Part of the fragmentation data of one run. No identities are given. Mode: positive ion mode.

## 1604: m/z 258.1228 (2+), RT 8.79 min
70.0660 4
87.0447 100
120.0813 7
122.0605 5
166.0501 3
194.0811 4
210.0764 4
240.0865 5
258.1233 69
267.1480 4
299.1742 3
343.1643 6
385.2129 12
429.2019 95

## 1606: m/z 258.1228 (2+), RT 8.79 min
70.0659 5
87.0447 100
89.1082 3
120.0812 6
122.0602 5
136.0760 4
194.0815 4
240.0870 5
258.1234 74
267.1480 6
343.1655 6
385.2127 9
429.2021 94

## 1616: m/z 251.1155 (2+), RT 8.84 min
55.0552 4
87.0447 100
120.0812 4
133.0846 3
251.1129 25
315.1335 3
329.1497 11
371.1962 4
415.1862 95

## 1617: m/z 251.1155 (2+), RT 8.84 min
55.0551 3
87.0447 100
106.0652 3
120.0810 4
132.0811 3
133.0842 4
251.1126 22
315.1335 3
329.1500 8
371.1945 5
415.1862 94

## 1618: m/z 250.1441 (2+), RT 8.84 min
55.0551 10
59.0500 2
78.6545 1
78.6972 1
83.0499 2
85.9244 1
85.9680 1
87.0443 1
97.0112 1
101.0601 3
117.0579 4
132.0810 16
150.0916 8
214.0899 2
232.0994 10
250.1441 100

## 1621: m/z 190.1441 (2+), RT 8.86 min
55.0551 11
56.0503 2
59.0498 2
70.0660 8
72.0816 5
82.0657 2
84.0815 10
85.0403 2
89.6661 1
90.0919 4
100.0762 6
101.0600 6
112.0760 7
116.0711 1
126.0918 2
130.0860 3
131.0453 10
144.1020 24
154.1228 15
172.0970 8
172.1331 11
190.1438 100

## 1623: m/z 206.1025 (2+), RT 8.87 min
56.0504 9
69.0342 25
77.9391 7
81.0344 6
84.0450 17
90.0556 33
99.0445 61
116.0706 7
132.0446 37
138.0550 9
140.0597 8
142.0864 21
144.0657 8
160.0971 47
162.0764 30
170.0824 25
171.1013 9
178.0500 37
188.0922 86
189.0736 19
189.1120 49
206.1024 100

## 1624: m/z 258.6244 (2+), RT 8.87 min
54.1289 2
77.8708 2
85.0800 2
85.0855 2
85.1103 2
87.0447 100
88.0480 14
120.0807 3
215.6058 2
258.6251 77
268.1540 5
344.1695 2
385.2145 2
386.2152 10
429.2027 17
430.2054 95

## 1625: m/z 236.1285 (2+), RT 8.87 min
58.0660 3
69.0343 1
75.2563 1
78.5310 1
78.5369 1
78.5420 1
78.5612 1
85.8642 1
86.0970 31
87.0447 11
87.1003 15
94.2354 1
98.8845 1
108.0448 1
117.0576 4
132.0810 16
149.0585 1
150.0664 4
150.0915 14
162.0663 1
218.0913 9
236.1279 100

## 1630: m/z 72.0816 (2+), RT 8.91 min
53.0395 5
55.0551 96
56.0503 5
57.0582 27
72.0815 100

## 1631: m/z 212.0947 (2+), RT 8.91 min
58.0660 4
59.0500 1
72.0815 4
80.0500 1
87.0447 4
88.0763 1
90.0921 2
108.0448 3
123.0113 3
126.0550 4
168.0688 1
194.0814 3
212.0947 100

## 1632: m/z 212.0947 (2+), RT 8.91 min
58.0660 4
59.0501 1
72.0816 4
80.0502 1
87.0447 4
88.0765 1
90.0920 3
96.0450 1
108.0448 3
123.0113 3
126.0554 3
159.0646 1
168.0685 1
194.0813 3
212.0947 100

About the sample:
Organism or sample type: Homo sapiens
Instrument: Thermo Q Exactive HF hybrid Orbitrap
Material: feces
Clinical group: peanut allergic
Run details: chromatography: HILIC; SeQuant ZIC-pHILIC (150 x 2.1 mm,5um); allergic infant: Allergic 8 yrs
Title: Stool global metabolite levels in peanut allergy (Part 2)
